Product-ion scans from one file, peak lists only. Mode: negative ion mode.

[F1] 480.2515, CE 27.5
strong (>30%): 480.2511
medium (5-30%): 240.0791 325.1443 339.1598 365.1757 423.2171 424.2243
weak (<5%): 149.0604 225.0552 226.0631 227.0714 239.0714 241.0858 248.1415 251.0706 253.0869 255.1026 265.0872 266.0936 267.1023 326.1525 340.1633 351.1604 353.1763 366.1793 381.1704 409.2014 421.2011

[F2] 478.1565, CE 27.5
strong (>30%): 61.9883
medium (5-30%): 59.0138 344.1436 419.1924
weak (<5%): 101.0245

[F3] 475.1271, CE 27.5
strong (>30%): 59.0138 96.9601
medium (5-30%): 61.9883 183.1389 227.1288 359.1703
weak (<5%): 165.1287

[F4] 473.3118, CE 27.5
strong (>30%): 279.2328
medium (5-30%): 69.9018 205.1593 280.2361
weak (<5%): 61.9881

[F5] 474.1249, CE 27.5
strong (>30%): 61.9883 163.0765
medium (5-30%): 59.0138 68.9957 112.9856 148.0529

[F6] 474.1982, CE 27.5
strong (>30%): 61.9883
medium (5-30%): 59.0139

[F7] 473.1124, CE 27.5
strong (>30%): 96.9601 135.0453 473.1140
medium (5-30%): 79.9574 95.9524 134.0374 149.0608 179.0350 221.0453 275.0230 311.0773

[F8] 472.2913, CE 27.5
strong (>30%): 61.9883
medium (5-30%): 81.0345 125.0242 277.2176 409.2958

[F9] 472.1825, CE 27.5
strong (>30%): 61.9883

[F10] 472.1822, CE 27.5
strong (>30%): 61.9883

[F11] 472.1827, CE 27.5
strong (>30%): 61.9883
medium (5-30%): 59.0138 90.9859

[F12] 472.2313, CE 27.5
strong (>30%): 61.9883 472.2314
weak (<5%): 387.2539

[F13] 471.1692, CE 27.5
strong (>30%): 90.9860
weak (<5%): 61.9883

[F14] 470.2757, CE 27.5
strong (>30%): 61.9883 407.2796
medium (5-30%): 94.0294 125.0240 150.0304 256.2359 279.2688 321.2792 363.2890 380.2930 408.2812 452.2491

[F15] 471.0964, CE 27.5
strong (>30%): 96.9601 471.0965
medium (5-30%): 79.9573 122.0374 266.1519 267.1600

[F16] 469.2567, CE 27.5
strong (>30%): 387.2539 469.2573
medium (5-30%): 255.2326 388.2575 451.2450

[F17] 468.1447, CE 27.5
strong (>30%): 61.9883
medium (5-30%): 59.0138 405.1471
weak (<5%): 71.0138 125.0243 169.0143

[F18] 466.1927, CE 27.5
strong (>30%): 61.9883
medium (5-30%): 59.0138 96.9601

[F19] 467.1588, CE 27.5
strong (>30%): 96.9601 467.1587
medium (5-30%): 61.9883 191.0558 267.1601 275.0923
weak (<5%): 59.0137 79.9574 122.0373 138.9707 173.0456 187.0765 231.1030 241.0018 429.2164 449.1457

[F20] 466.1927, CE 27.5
strong (>30%): 61.9883
medium (5-30%): 96.9601

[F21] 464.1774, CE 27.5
strong (>30%): 59.0138 61.9883
medium (5-30%): 120.9965

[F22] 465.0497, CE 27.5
strong (>30%): 96.9601 258.0203 465.0481
medium (5-30%): 79.9573 80.9652 95.9523 163.0402 177.0557 190.9986 191.0563 192.0064 206.0220 207.0297 259.0276

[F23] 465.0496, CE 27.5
strong (>30%): 96.9601
medium (5-30%): 79.9574 80.9652 95.9524 190.9987 206.0221 258.0201 259.0273 465.0486
weak (<5%): 163.0401 192.0064

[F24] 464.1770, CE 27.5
strong (>30%): 61.9883 96.9601
weak (<5%): 79.9575

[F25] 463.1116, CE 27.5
strong (>30%): 149.0009 194.9885 463.1114
medium (5-30%): 78.9589

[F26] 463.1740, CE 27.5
strong (>30%): 271.0247 300.0274 301.0345
medium (5-30%): 59.0138 151.0036 178.9978 243.0296 255.0296 272.0291 463.1719

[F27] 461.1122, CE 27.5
strong (>30%): 164.0479 179.0713 341.1237
medium (5-30%): 59.0138 120.9965 179.9885 180.0745 180.9964 195.0121 196.0198 211.0433 299.0589 373.0961
weak (<5%): 165.0511 461.1143

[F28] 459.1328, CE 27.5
strong (>30%): 80.9651 459.1323
medium (5-30%): 99.0451 203.1074 247.0971
weak (<5%): 59.0138

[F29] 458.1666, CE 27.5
strong (>30%): 61.9883

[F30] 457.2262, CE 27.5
strong (>30%): 115.9208
medium (5-30%): 99.9258 100.9336 116.9208 116.9286 172.9546

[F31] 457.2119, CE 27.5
strong (>30%): 61.9883 399.2537 457.2125
medium (5-30%): 400.2567

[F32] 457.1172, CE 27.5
strong (>30%): 80.9652 457.1172
medium (5-30%): 99.0452
weak (<5%): 213.0920 245.0818

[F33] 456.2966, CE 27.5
strong (>30%): 61.9883

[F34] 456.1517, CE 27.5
strong (>30%): 61.9883
weak (<5%): 59.0138

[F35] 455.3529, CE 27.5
strong (>30%): 455.3528
weak (<5%): 61.9883

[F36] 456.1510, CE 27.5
strong (>30%): 61.9883

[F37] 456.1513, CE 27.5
strong (>30%): 61.9883
medium (5-30%): 59.0138

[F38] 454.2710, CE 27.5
strong (>30%): 341.2232 427.2599
medium (5-30%): 342.2263 428.2629 454.2719

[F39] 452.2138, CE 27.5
strong (>30%): 61.9883
medium (5-30%): 248.1373
weak (<5%): 96.9600

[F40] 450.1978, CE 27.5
strong (>30%): 61.9883
medium (5-30%): 59.0138 191.0562 192.0598

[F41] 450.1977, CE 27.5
strong (>30%): 61.9883
medium (5-30%): 59.0138

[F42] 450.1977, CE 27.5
strong (>30%): 61.9883
medium (5-30%): 59.0138 191.0562 192.0595

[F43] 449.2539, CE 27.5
strong (>30%): 301.2171
medium (5-30%): 61.9883 93.0344 147.0299 191.0559 281.2484 302.2198
weak (<5%): 59.0137 78.9589

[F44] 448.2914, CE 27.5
strong (>30%): 61.9883 281.2484 301.2174
medium (5-30%): 59.0137 78.9589 280.2369
weak (<5%): 93.0344 110.9852 167.0114

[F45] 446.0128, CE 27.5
strong (>30%): 61.9883 303.9999
medium (5-30%): 59.0138 159.0148 160.0164 161.0119 161.9895 204.0001 302.0278 303.0248 304.0272 304.9997

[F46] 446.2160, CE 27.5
strong (>30%): 61.9883 446.2152
medium (5-30%): 278.2204
weak (<5%): 59.0137 277.2171 361.2397

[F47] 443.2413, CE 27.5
strong (>30%): 361.2381 443.2413
medium (5-30%): 359.1533 362.2417 427.2155
weak (<5%): 69.0343 72.9930 113.0244

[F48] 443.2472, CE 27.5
strong (>30%): 359.1534 427.2158
medium (5-30%): 360.1551 428.2169 443.2466
weak (<5%): 159.0850

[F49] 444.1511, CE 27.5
strong (>30%): 61.9883

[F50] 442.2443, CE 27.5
strong (>30%): 61.9883 379.2484
medium (5-30%): 65.9084 86.8994 139.8801 251.2379 293.2467 335.2606

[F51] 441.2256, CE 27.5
strong (>30%): 359.2225 441.2253
medium (5-30%): 360.2261

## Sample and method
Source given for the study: Helianthus annuus
MS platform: Q Exactive
Project: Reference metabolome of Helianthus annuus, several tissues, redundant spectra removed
